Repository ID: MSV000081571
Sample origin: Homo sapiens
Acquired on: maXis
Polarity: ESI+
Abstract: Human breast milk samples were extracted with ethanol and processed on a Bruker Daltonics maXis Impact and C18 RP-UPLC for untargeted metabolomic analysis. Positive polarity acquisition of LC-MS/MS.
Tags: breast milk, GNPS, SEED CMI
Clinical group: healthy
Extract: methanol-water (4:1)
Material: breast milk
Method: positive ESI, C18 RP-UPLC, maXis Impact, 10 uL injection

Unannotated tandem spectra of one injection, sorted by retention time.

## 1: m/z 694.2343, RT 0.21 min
447.1361 = 39
425.1162 = 31
388.1118 = 26
365.0970 = 46
355.1089 = 190
354.1081 = 999
346.1016 = 38
345.1033 = 266
336.0973 = 64
305.0715 = 71
279.0365 = 27
273.0816 = 92
265.0756 = 25
264.0758 = 108
255.0709 = 70
204.0878 = 54
168.0651 = 41
138.0559 = 80

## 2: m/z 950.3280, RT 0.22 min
610.2054 = 33
609.6995 = 32
606.6894 = 41
606.1852 = 89
440.1461 = 28
439.1488 = 116
437.1214 = 32
436.1288 = 123
435.1259 = 999
366.1393 = 29
365.1072 = 25
363.1015 = 51
362.0977 = 719
353.0923 = 37
305.0712 = 49
264.0670 = 50
204.0876 = 25
168.0692 = 28

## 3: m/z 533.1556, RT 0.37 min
381.0724 = 54
363.0986 = 68
362.0971 = 999
353.0927 = 443
344.0866 = 221
323.0819 = 66
321.0503 = 138
281.0717 = 300
279.0397 = 108
272.0652 = 492
263.0604 = 316
261.0293 = 121
251.0596 = 60
242.0561 = 72
200.0451 = 273
191.0383 = 316
182.0321 = 177
170.0354 = 56

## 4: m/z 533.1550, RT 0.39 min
381.0675 = 58
363.0963 = 81
363.0573 = 47
362.0966 = 999
354.0951 = 43
353.0922 = 474
344.0864 = 131
321.0494 = 161
281.0706 = 237
279.0396 = 168
272.0639 = 447
263.0604 = 310
261.0291 = 106
242.0581 = 48
200.0448 = 290
191.0394 = 504
182.0336 = 267
161.0270 = 46

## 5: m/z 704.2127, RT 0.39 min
366.1085 = 66
365.1060 = 999
363.0990 = 18
362.0972 = 237
353.0926 = 34
325.1140 = 36
281.0704 = 14
272.0646 = 12
163.0608 = 102
145.0496 = 40

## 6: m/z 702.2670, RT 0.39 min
365.1056 = 137
363.0992 = 70
362.0970 = 999
354.0960 = 18
353.0914 = 181
344.0887 = 38
343.1254 = 50
326.1157 = 27
325.1138 = 177
281.0718 = 43
272.0654 = 76
263.0617 = 34
191.0400 = 19
181.0700 = 14
164.0635 = 26
163.0602 = 549
145.0490 = 165
127.0396 = 48

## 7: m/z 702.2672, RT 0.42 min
365.1066 = 170
363.0993 = 48
362.0982 = 999
353.0904 = 154
344.0822 = 24
343.1255 = 57
326.1157 = 27
325.1128 = 208
321.0486 = 23
281.0709 = 71
272.0674 = 96
263.0617 = 34
191.0397 = 33
164.0637 = 33
163.0608 = 449
146.0540 = 18
145.0497 = 178
127.0395 = 48

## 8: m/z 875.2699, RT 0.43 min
534.1601 = 29
533.6569 = 57
533.1568 = 139
364.0986 = 21
363.0985 = 93
362.0976 = 999
353.0899 = 44

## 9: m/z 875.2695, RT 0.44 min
534.6554 = 11
534.1630 = 17
533.6580 = 37
533.1540 = 111
364.0981 = 19
363.1018 = 89
362.0966 = 999
353.0930 = 56
281.0716 = 29
272.0641 = 12

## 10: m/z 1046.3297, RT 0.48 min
704.2114 = 10
534.6522 = 21
534.1565 = 69
533.6566 = 167
533.1527 = 323
366.1132 = 18
365.1085 = 172
364.0895 = 17
363.0984 = 66
362.0966 = 999
353.0924 = 12
343.1263 = 41
325.1144 = 34
163.0603 = 33

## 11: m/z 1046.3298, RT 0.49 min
702.2358 = 15
534.6553 = 25
534.1577 = 40
533.6578 = 97
533.1559 = 359
365.1058 = 173
364.0960 = 23
363.1000 = 91
362.0965 = 999
360.1499 = 11
353.0909 = 23
344.1274 = 14
343.1252 = 34
325.1131 = 56
164.0656 = 11
163.0601 = 41

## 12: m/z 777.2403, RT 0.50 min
436.1304 = 119
435.1248 = 663
435.0085 = 49
433.0181 = 64
397.0452 = 35
363.0951 = 111
362.0950 = 999
353.0857 = 114
337.0201 = 29
332.0801 = 27
285.0935 = 28
281.0704 = 51
277.0105 = 52
274.1167 = 29
274.0903 = 28
272.0661 = 76
264.0704 = 167
200.0450 = 42

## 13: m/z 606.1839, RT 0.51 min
435.1264 = 151
366.1556 = 47
366.1115 = 55
365.1057 = 50
363.0966 = 139
362.0981 = 999
353.0943 = 141
332.0888 = 96
281.0696 = 93
279.0426 = 84
273.0734 = 141
272.0649 = 285
265.0724 = 65
264.0673 = 503
263.0617 = 133
200.0476 = 123
191.0366 = 196
182.0349 = 129

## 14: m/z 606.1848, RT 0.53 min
435.1192 = 141
365.0992 = 73
363.0620 = 43
362.0952 = 999
353.0903 = 218
344.0907 = 58
332.0905 = 66
321.0471 = 62
281.0746 = 132
279.0435 = 45
272.0660 = 101
264.0689 = 441
255.0620 = 99
207.0274 = 50
202.0466 = 45
200.0418 = 165
191.0397 = 91
182.0351 = 103

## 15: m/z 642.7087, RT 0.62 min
366.1048 = 62
365.1035 = 82
364.1042 = 58
363.1175 = 81
362.1000 = 999
354.1143 = 57
354.0806 = 130
353.0929 = 443
281.0663 = 138
274.0907 = 74
272.0664 = 127
263.0609 = 210
261.0263 = 149
227.0508 = 87
204.0860 = 83
200.0426 = 92
156.0784 = 51
104.1164 = 73

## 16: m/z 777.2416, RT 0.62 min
436.1216 = 119
435.1260 = 554
435.0170 = 67
434.0290 = 46
433.0211 = 240
397.0477 = 69
365.1061 = 82
363.0967 = 119
362.0990 = 999
353.0899 = 119
329.0327 = 52
295.0189 = 38
281.0137 = 43
279.0012 = 37
276.9993 = 120
273.0700 = 53
264.0712 = 76
191.0434 = 44

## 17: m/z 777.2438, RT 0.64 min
436.1204 = 50
435.1261 = 596
435.0182 = 87
433.0168 = 201
397.0432 = 104
365.1133 = 90
364.0906 = 42
363.0974 = 96
362.0966 = 999
353.0910 = 221
329.0309 = 42
319.0172 = 50
281.0630 = 48
276.9999 = 121
265.0814 = 41
264.0658 = 173
247.0462 = 46
198.9712 = 41

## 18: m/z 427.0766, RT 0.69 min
321.0518 = 81
281.0666 = 72
279.0397 = 999
262.0225 = 101
261.0267 = 690
255.0375 = 76
219.0160 = 80
201.0046 = 137
200.0399 = 67
194.9962 = 103
191.0358 = 94
189.0073 = 205
185.0069 = 97
177.0111 = 142
171.0001 = 126
145.0317 = 91
143.0046 = 107
136.9946 = 75

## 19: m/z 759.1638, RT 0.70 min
603.1440 = 455
484.1077 = 187
483.1004 = 999
441.0854 = 71
436.0636 = 74
435.1215 = 76
435.0590 = 507
419.0438 = 286
418.0516 = 134
417.0474 = 360
393.0722 = 121
362.0936 = 85
321.0490 = 615
317.9809 = 75
314.9448 = 62
310.9812 = 68
279.0414 = 482
261.0278 = 505

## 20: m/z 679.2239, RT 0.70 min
622.0312 = 39
433.4881 = 21
367.1174 = 42
366.1070 = 109
365.1060 = 999
362.0979 = 31
352.9848 = 30
338.1037 = 66
337.1061 = 102
329.0431 = 23
321.0576 = 45
297.0172 = 22
281.0692 = 30
276.9987 = 37
274.0901 = 24
261.0443 = 30
198.9680 = 22
171.0894 = 22

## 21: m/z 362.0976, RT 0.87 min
347.1035 = 439
242.0526 = 682
237.0287 = 896
219.0168 = 944
197.0102 = 478
195.9343 = 387
191.0371 = 999
185.0375 = 615
182.0309 = 947
170.9982 = 442
152.0213 = 448
148.0269 = 417
145.0471 = 350
143.0049 = 457
137.9839 = 384
105.0331 = 518
101.0246 = 619
85.0307 = 387

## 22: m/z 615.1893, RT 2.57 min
574.9078 = 15
460.0706 = 17
457.0031 = 14
448.5229 = 17
427.2643 = 17
407.1743 = 15
403.0073 = 18
389.0914 = 20
383.0144 = 17
349.0250 = 14
345.0512 = 16
339.1155 = 20
338.1076 = 234
337.1048 = 999
302.0833 = 23
301.0725 = 106
279.0894 = 43
223.9745 = 15

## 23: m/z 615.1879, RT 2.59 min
553.1309 = 17
485.6683 = 17
465.0095 = 21
428.8073 = 16
406.3617 = 18
377.9308 = 17
339.1125 = 40
338.1055 = 214
337.7437 = 16
337.1653 = 17
337.1062 = 999
302.0730 = 18
301.0723 = 263
300.9755 = 19
280.1007 = 18
238.9530 = 25
188.0839 = 21
156.0038 = 19

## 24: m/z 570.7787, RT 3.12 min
542.9211 = 157
468.2828 = 244
440.2788 = 131
372.2384 = 155
371.2283 = 466
353.2166 = 199
352.1672 = 145
298.1768 = 228
280.1673 = 180
240.1354 = 398
201.1060 = 210
187.0731 = 131
183.1496 = 179
157.0770 = 146
156.0773 = 999
153.1014 = 270
129.0997 = 182
110.0724 = 598

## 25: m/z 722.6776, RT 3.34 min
642.6352 = 227
642.3087 = 352
641.9641 = 406
641.6356 = 345
371.2281 = 213
299.1794 = 168
298.1778 = 372
243.1307 = 203
225.1230 = 193
215.1411 = 561
211.1465 = 642
201.1068 = 316
197.1279 = 178
185.0952 = 159
183.1486 = 999
157.0989 = 315
156.0771 = 953
153.1009 = 171

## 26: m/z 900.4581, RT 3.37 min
900.4657 = 245
556.2761 = 390
441.2070 = 317
424.1876 = 233
372.2287 = 352
371.2281 = 999
353.2132 = 222
327.1684 = 298
313.1491 = 311
309.1565 = 215
298.1760 = 381
240.1329 = 608
211.1459 = 439
183.1487 = 201
129.1026 = 307
116.0698 = 505
110.0704 = 216
84.0822 = 238

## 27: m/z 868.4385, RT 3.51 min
807.9003 = 172
804.6564 = 158
779.1541 = 236
775.8931 = 212
441.2136 = 184
370.1752 = 225
340.1904 = 163
313.1480 = 170
309.1521 = 298
298.1764 = 510
295.1437 = 198
243.1306 = 233
215.1399 = 999
212.1473 = 329
211.1427 = 860
185.0924 = 261
183.1482 = 736
116.0713 = 240

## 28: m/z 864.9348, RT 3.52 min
804.6481 = 221
804.3960 = 178
556.2687 = 362
511.2494 = 141
441.2224 = 157
370.1732 = 155
340.1876 = 144
327.1668 = 173
313.1573 = 188
298.1779 = 396
243.1328 = 179
216.1413 = 171
215.1382 = 994
211.1450 = 738
197.1279 = 181
183.1487 = 999
157.0962 = 175
116.0697 = 495

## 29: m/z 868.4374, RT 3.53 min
556.2753 = 156
441.2151 = 323
370.1755 = 214
344.1591 = 135
299.1854 = 231
298.1747 = 489
280.1631 = 179
243.1281 = 148
240.0916 = 148
225.1190 = 168
216.1428 = 266
215.1392 = 999
211.1443 = 616
197.1290 = 130
185.0905 = 140
184.1549 = 140
183.1507 = 469
116.0711 = 459

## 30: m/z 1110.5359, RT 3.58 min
1110.5411 = 165
1106.8171 = 57
1039.4960 = 84
1039.2313 = 81
1038.9946 = 122
1013.9453 = 50
1009.7328 = 62
981.4630 = 78
961.4944 = 62
385.2412 = 145
366.1371 = 63
287.1832 = 131
286.1777 = 999
211.1430 = 154
201.0840 = 56
189.1271 = 60
183.1472 = 90
120.0791 = 51

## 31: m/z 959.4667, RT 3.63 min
858.9015 = 42
858.6641 = 21
858.4047 = 74
787.8641 = 21
729.3519 = 20
385.2426 = 65
288.1817 = 24
287.1789 = 191
286.1762 = 999
259.0973 = 25
212.1492 = 30
211.1438 = 225
190.1275 = 22
189.1211 = 52
184.1494 = 28
183.1489 = 197
143.1166 = 38
86.0974 = 37

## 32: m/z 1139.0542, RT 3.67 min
1139.0422 = 73
1068.0170 = 67
1067.2681 = 99
1067.0298 = 78
1038.2467 = 67
1010.5009 = 69
1009.9622 = 63
939.9633 = 68
385.2420 = 114
287.1790 = 205
286.1768 = 999
233.1643 = 77
233.0780 = 69
211.1435 = 103
204.0894 = 67
189.1246 = 120
183.1497 = 133
86.0980 = 63

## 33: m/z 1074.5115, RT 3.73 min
979.7891 = 40
979.4629 = 29
979.1204 = 49
978.7941 = 36
940.4327 = 45
940.0982 = 35
846.0432 = 54
702.3200 = 26
385.2486 = 73
287.1796 = 121
286.1757 = 999
244.0958 = 38
227.0715 = 29
211.1447 = 180
204.0862 = 44
189.1250 = 34
184.1533 = 31
183.1498 = 120

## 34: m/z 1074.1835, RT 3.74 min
979.4604 = 35
979.1230 = 29
946.1068 = 25
940.0930 = 51
939.7700 = 27
902.7387 = 30
845.3735 = 28
775.3312 = 33
686.4005 = 23
385.2418 = 50
366.1435 = 30
287.1800 = 100
286.1754 = 999
244.0942 = 35
211.1432 = 147
204.0840 = 24
183.1493 = 143
126.0559 = 28

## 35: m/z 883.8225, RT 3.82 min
862.4813 = 782
804.4297 = 471
729.4051 = 718
666.3495 = 492
589.3195 = 517
572.8282 = 738
572.3258 = 993
540.7988 = 522
448.2284 = 636
415.2557 = 484
298.1739 = 659
280.1674 = 999
252.1080 = 701
230.1148 = 650
205.1184 = 690
183.1485 = 532
169.1355 = 750
86.0969 = 755

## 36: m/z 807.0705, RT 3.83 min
770.9854 = 68
724.8138 = 74
580.2252 = 66
470.1867 = 96
430.1718 = 65
428.1888 = 96
416.1536 = 85
329.1155 = 67
302.1288 = 98
301.1135 = 66
287.1793 = 174
286.1750 = 999
211.1424 = 240
203.0651 = 116
183.1547 = 143
159.1159 = 142
157.0669 = 73
115.0966 = 70

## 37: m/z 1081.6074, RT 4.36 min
862.4741 = 359
785.4449 = 289
729.4041 = 377
572.8342 = 331
572.3355 = 256
538.8362 = 325
482.2859 = 504
455.2776 = 350
448.2289 = 416
426.2382 = 567
425.7479 = 999
390.2278 = 479
298.1738 = 391
282.1793 = 324
280.1638 = 302
205.1191 = 428
197.1279 = 380
169.1359 = 424

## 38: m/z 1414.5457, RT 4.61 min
1414.5494 = 511
1361.7773 = 184
1361.4945 = 184
1144.6553 = 187
862.4851 = 220
552.3129 = 422
453.2462 = 332
424.3008 = 167
423.2980 = 382
395.2991 = 245
366.1383 = 159
354.1791 = 280
310.2131 = 999
226.1190 = 210
213.1598 = 638
211.1449 = 557
185.1623 = 372
183.1503 = 563

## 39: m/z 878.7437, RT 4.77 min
836.5250 = 332
815.4390 = 236
507.2268 = 433
439.2991 = 212
339.2064 = 252
326.2086 = 468
245.1266 = 338
242.1868 = 205
226.1548 = 216
226.1210 = 307
217.1335 = 470
211.1459 = 419
203.1217 = 999
197.1289 = 445
183.1487 = 425
169.1329 = 338
155.1202 = 447
110.0706 = 225

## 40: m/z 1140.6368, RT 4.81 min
1052.6003 = 431
1051.5925 = 402
862.4820 = 237
784.9416 = 237
625.3727 = 270
624.3698 = 659
511.2856 = 437
453.2439 = 341
448.2308 = 244
436.2524 = 483
355.2369 = 348
354.1739 = 276
327.1668 = 335
323.1721 = 449
226.1185 = 999
211.1442 = 370
197.1269 = 235
183.1495 = 463

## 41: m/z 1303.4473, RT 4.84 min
1143.6595 = 497
1052.5929 = 429
1051.5940 = 823
744.4222 = 320
697.3654 = 344
625.3731 = 447
624.3749 = 947
512.2892 = 370
511.2863 = 879
436.2531 = 563
354.1756 = 328
327.1656 = 456
323.1724 = 519
309.1596 = 324
227.1207 = 320
226.1193 = 999
211.1433 = 340
183.1484 = 688

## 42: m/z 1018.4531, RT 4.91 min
829.4355 = 171
624.3701 = 327
572.3301 = 178
453.2439 = 183
436.2583 = 309
410.2336 = 186
366.1440 = 457
327.1637 = 174
323.1665 = 174
274.0941 = 244
245.1250 = 198
226.1184 = 999
211.1447 = 361
204.0851 = 226
198.1226 = 234
186.0764 = 195
183.1483 = 375
138.0533 = 495

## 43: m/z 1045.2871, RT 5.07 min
677.3956 = 160
624.3683 = 189
578.2977 = 169
436.2543 = 257
410.2370 = 207
354.1761 = 173
340.1627 = 154
323.1718 = 217
318.1470 = 152
268.1633 = 164
245.1301 = 264
227.1198 = 200
226.1577 = 165
226.1172 = 999
211.1441 = 421
198.1240 = 273
183.1484 = 493
169.1335 = 215

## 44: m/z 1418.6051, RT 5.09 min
1407.7654 = 237
1143.6431 = 333
1059.6082 = 217
624.3674 = 213
578.2939 = 223
511.2862 = 275
453.2408 = 211
437.2159 = 224
436.2591 = 427
367.2307 = 264
310.2104 = 315
268.1673 = 515
229.1160 = 229
227.1223 = 229
226.1190 = 999
212.1449 = 213
211.1438 = 430
129.1022 = 226

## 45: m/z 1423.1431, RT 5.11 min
1420.7844 = 165
624.3670 = 279
598.3046 = 255
566.3348 = 232
511.2824 = 233
480.3204 = 161
436.2574 = 492
410.2392 = 317
367.2338 = 212
354.1742 = 209
309.1599 = 192
268.1670 = 199
227.1201 = 187
226.1194 = 999
211.1452 = 231
197.1307 = 177
183.1500 = 380
136.0757 = 250

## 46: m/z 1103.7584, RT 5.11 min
624.3701 = 258
578.2953 = 181
511.2993 = 193
473.2405 = 198
470.2425 = 175
436.2568 = 274
410.2383 = 195
354.1793 = 314
340.1626 = 211
339.2036 = 193
323.1739 = 225
226.1181 = 999
212.1449 = 202
211.1445 = 503
198.1255 = 246
183.1503 = 488
169.1340 = 208
84.0458 = 178

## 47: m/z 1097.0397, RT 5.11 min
624.3710 = 173
511.2883 = 156
453.2486 = 176
448.2302 = 118
436.2549 = 205
410.2352 = 122
367.2332 = 140
323.1735 = 242
268.1675 = 165
227.1039 = 124
226.1531 = 163
226.1187 = 999
211.1434 = 381
203.1236 = 146
198.1249 = 190
183.1485 = 493
169.1337 = 191
136.0753 = 190

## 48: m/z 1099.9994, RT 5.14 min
624.3625 = 157
511.2919 = 165
453.2388 = 150
436.2552 = 272
367.2341 = 197
354.1765 = 232
340.1625 = 196
339.1995 = 209
323.1693 = 164
245.1253 = 148
227.1162 = 147
226.1186 = 999
217.1342 = 198
211.1429 = 350
198.1234 = 184
197.1281 = 203
183.1485 = 643
120.0803 = 148

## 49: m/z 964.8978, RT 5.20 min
578.2997 = 143
465.2160 = 128
453.2465 = 127
436.2572 = 257
354.1736 = 145
340.1614 = 167
323.1724 = 146
318.1444 = 151
268.1653 = 196
245.1266 = 190
233.1283 = 126
226.1188 = 999
217.1357 = 172
212.1491 = 138
211.1426 = 373
198.1265 = 249
183.1501 = 378
115.0850 = 170

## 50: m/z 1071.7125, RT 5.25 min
624.3679 = 271
572.8263 = 217
511.2901 = 237
453.2484 = 214
440.2551 = 199
436.2527 = 441
410.2295 = 179
340.1593 = 290
323.1733 = 306
268.1736 = 182
227.1195 = 205
226.1189 = 999
211.1467 = 543
198.1264 = 322
197.1305 = 269
183.1489 = 595
169.1349 = 284
101.0699 = 256

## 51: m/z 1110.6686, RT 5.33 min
863.4866 = 227
624.3667 = 306
572.3323 = 223
453.2433 = 324
436.2567 = 272
410.2401 = 366
367.2322 = 238
363.1662 = 235
354.1691 = 303
323.1757 = 387
226.1506 = 249
226.1198 = 999
211.1447 = 579
198.1261 = 383
183.1483 = 693
169.1331 = 335
115.0872 = 289
101.0748 = 258

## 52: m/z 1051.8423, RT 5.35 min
862.4714 = 251
624.3696 = 264
598.3013 = 199
470.2401 = 193
453.2449 = 238
436.2607 = 433
367.2357 = 249
354.1753 = 317
327.1663 = 184
323.1696 = 469
318.1481 = 188
268.1694 = 251
227.1195 = 187
226.1194 = 999
211.1432 = 532
198.1238 = 379
183.1494 = 643
169.1342 = 230

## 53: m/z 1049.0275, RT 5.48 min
863.4844 = 127
566.3249 = 168
511.2895 = 215
480.3127 = 127
470.2398 = 146
453.2428 = 153
437.2119 = 134
436.2556 = 200
423.2469 = 131
373.1993 = 124
339.2028 = 203
327.1644 = 230
323.1682 = 227
309.1535 = 169
226.1179 = 999
211.1445 = 182
198.1226 = 222
183.1479 = 404

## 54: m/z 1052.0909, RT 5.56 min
624.3716 = 177
453.2405 = 230
438.2627 = 175
436.2505 = 374
422.2396 = 143
412.2694 = 153
410.2390 = 142
323.1678 = 261
280.1687 = 139
257.1223 = 177
226.1192 = 999
211.1445 = 463
204.0867 = 169
197.1266 = 138
184.1509 = 137
183.1486 = 393
115.0863 = 196
110.0730 = 212

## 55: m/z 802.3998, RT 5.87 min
659.1225 = 57
556.3217 = 74
547.1089 = 61
511.3271 = 62
458.4402 = 57
405.2053 = 55
368.1500 = 59
338.2827 = 108
337.3289 = 73
337.2746 = 999
307.0354 = 66
250.0488 = 57
232.0280 = 55
224.0907 = 57
221.0418 = 87
220.0386 = 292
187.1018 = 59
121.0990 = 60

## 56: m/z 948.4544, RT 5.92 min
948.4594 = 80
930.4403 = 145
802.3890 = 93
784.3926 = 97
604.3198 = 161
587.3090 = 74
586.3163 = 160
558.3077 = 76
557.3093 = 390
556.3049 = 999
539.3032 = 93
538.2963 = 104
385.1127 = 71
343.1712 = 77
337.2729 = 648
226.1151 = 75
220.0343 = 183
140.0669 = 79

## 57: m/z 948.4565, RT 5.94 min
948.4505 = 123
931.4271 = 57
930.4526 = 111
802.3919 = 99
784.3915 = 54
587.3206 = 80
586.3179 = 167
557.3073 = 298
556.3018 = 999
538.2938 = 104
339.1991 = 76
338.2748 = 106
337.2718 = 612
325.1632 = 57
226.1181 = 111
220.0391 = 90
204.0846 = 80
152.0767 = 83

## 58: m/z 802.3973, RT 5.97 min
766.3843 = 95
605.3289 = 52
604.3225 = 80
586.3140 = 182
557.3101 = 284
556.3018 = 925
538.2887 = 268
478.2975 = 71
368.1591 = 56
339.2816 = 74
338.2764 = 113
337.2740 = 999
294.0793 = 65
220.0359 = 156
188.0912 = 114
171.1137 = 56
152.0708 = 178
140.0688 = 134

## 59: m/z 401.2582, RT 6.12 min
349.1812 = 15
341.1934 = 15
291.1642 = 15
283.1421 = 219
267.1434 = 14
266.1376 = 88
265.1323 = 999
249.1556 = 61
248.1257 = 84
247.1231 = 621
239.2085 = 14
230.1090 = 19
229.1142 = 143
229.0773 = 18
214.1467 = 14
213.0850 = 16
211.1006 = 114
143.0885 = 17

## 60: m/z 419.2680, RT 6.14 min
419.2623 = 41
401.2613 = 19
359.0661 = 17
343.3813 = 17
283.1418 = 82
266.1392 = 74
265.1333 = 999
249.0493 = 16
248.1228 = 54
247.1219 = 530
231.0562 = 17
230.1131 = 28
229.1089 = 130
211.0960 = 44
177.9839 = 18
160.9864 = 15
106.0546 = 16
98.9869 = 17

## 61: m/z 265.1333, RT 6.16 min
265.1326 = 999
261.0845 = 28
248.1188 = 58
247.1207 = 648
230.1151 = 67
229.1510 = 27
229.1117 = 176
229.0711 = 27
227.0934 = 53
211.1341 = 27
211.1003 = 150
181.0392 = 24
151.0522 = 24
146.9968 = 26
133.0632 = 25
91.0565 = 42
84.9990 = 52

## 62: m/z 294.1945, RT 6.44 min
276.1528 = 106
275.3308 = 52
275.1518 = 999
258.1459 = 96
257.2089 = 73
257.1442 = 242
241.1055 = 47
240.1348 = 49
239.1301 = 182
225.1260 = 49
223.0461 = 127
185.0331 = 75
167.0232 = 283
149.0123 = 219
131.0013 = 340
109.1029 = 53
95.0844 = 81
81.0130 = 43

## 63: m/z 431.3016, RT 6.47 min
350.1999 = 101
349.1889 = 651
332.1813 = 94
331.1789 = 181
313.1700 = 109
294.6949 = 206
294.1964 = 291
293.1610 = 234
276.1510 = 92
275.1519 = 999
257.1384 = 218
239.1291 = 206
223.0478 = 537
203.1105 = 162
173.1313 = 101
167.0251 = 451
149.0126 = 445
131.0006 = 141

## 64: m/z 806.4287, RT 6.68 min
806.4250 = 68
788.4230 = 46
608.3522 = 92
591.3517 = 75
590.3468 = 100
562.3416 = 99
561.3387 = 279
560.3342 = 999
543.3248 = 145
542.3205 = 177
342.3132 = 94
341.3051 = 848
220.0366 = 66
170.0845 = 116
152.0702 = 196
140.0710 = 70
122.0612 = 69
106.0640 = 74

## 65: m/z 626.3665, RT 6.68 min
624.0349 = 169
623.0309 = 501
573.3376 = 70
572.3371 = 344
555.3337 = 79
554.3155 = 94
485.2566 = 56
340.3014 = 215
339.2901 = 999
308.0914 = 116
260.0863 = 51
235.0546 = 68
234.0557 = 144
216.0566 = 52
172.0942 = 171
154.0844 = 247
140.0734 = 50
136.0753 = 75

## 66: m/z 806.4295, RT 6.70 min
608.3450 = 93
591.3445 = 73
590.3486 = 89
562.3433 = 66
561.3332 = 253
560.3359 = 783
543.3181 = 65
542.3251 = 144
482.3312 = 81
350.1439 = 65
342.3083 = 306
341.3036 = 999
304.0739 = 57
220.0367 = 187
206.1100 = 67
188.0909 = 107
170.0818 = 91
152.0697 = 93

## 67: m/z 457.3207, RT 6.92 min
311.1747 = 48
294.1658 = 55
293.1640 = 398
277.1856 = 51
276.1565 = 110
275.1536 = 999
259.1819 = 11
258.1477 = 22
257.1440 = 187
239.1313 = 111

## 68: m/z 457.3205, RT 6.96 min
457.3177 = 11
312.1797 = 12
311.1731 = 68
294.1674 = 58
293.1642 = 490
277.1863 = 57
277.1580 = 26
276.1567 = 129
275.1534 = 999
258.1464 = 35
257.1427 = 251
240.1366 = 23
239.1322 = 151

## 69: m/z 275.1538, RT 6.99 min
275.1513 = 999
259.1776 = 15
259.1468 = 17
258.1477 = 63
257.1446 = 242
241.1634 = 23
239.1308 = 159
231.0844 = 19
223.1535 = 22
221.9869 = 17
215.0904 = 16
197.0852 = 17
185.0855 = 19
174.1065 = 20
169.1546 = 21
165.0459 = 33
165.0032 = 15
151.0264 = 17

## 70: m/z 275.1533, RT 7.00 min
275.1546 = 999
258.1452 = 51
257.1409 = 288
256.2041 = 15
240.1319 = 59
239.1320 = 355
234.0993 = 18
233.1142 = 18
228.0947 = 15
193.0899 = 21
160.0986 = 16
153.0820 = 23
151.0270 = 16
149.1314 = 18
149.0773 = 16
146.9963 = 15
136.9357 = 16
115.0072 = 16

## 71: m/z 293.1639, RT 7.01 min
293.1652 = 581
280.0730 = 28
276.1563 = 148
275.2416 = 45
275.1526 = 999
258.1453 = 56
257.1412 = 396
245.1069 = 29
243.2505 = 32
240.1321 = 31
239.1299 = 102
236.9225 = 29
219.1718 = 28
179.0541 = 32
146.9974 = 31
136.9853 = 29
121.0770 = 29
84.9547 = 25

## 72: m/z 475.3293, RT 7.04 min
457.3157 = 22
427.0800 = 24
312.1787 = 30
311.1753 = 83
295.1695 = 39
294.1745 = 47
293.1644 = 468
287.7434 = 22
277.1646 = 29
276.1570 = 200
275.2220 = 21
275.1520 = 999
258.1503 = 24
257.1414 = 257
254.1612 = 20
241.1415 = 23
239.1335 = 117
167.0411 = 19

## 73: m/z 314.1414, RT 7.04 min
311.1722 = 77
294.1656 = 53
293.1634 = 786
291.1255 = 71
276.1524 = 124
275.1545 = 999
271.1003 = 142
257.1494 = 127
253.0869 = 54
240.1375 = 86
239.1312 = 159
213.1297 = 57
205.0555 = 50
180.9978 = 51
149.0589 = 209
107.0845 = 50
105.0316 = 160
99.0794 = 50

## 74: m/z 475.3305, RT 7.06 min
457.3171 = 40
439.3140 = 35
319.2263 = 43
316.1766 = 47
311.1759 = 203
294.1701 = 72
293.1638 = 451
276.1585 = 123
275.1543 = 999
258.1440 = 40
257.1425 = 279
247.3073 = 39
240.1375 = 64
239.1354 = 183
200.1475 = 32
197.0432 = 37
125.9633 = 35
111.1232 = 31
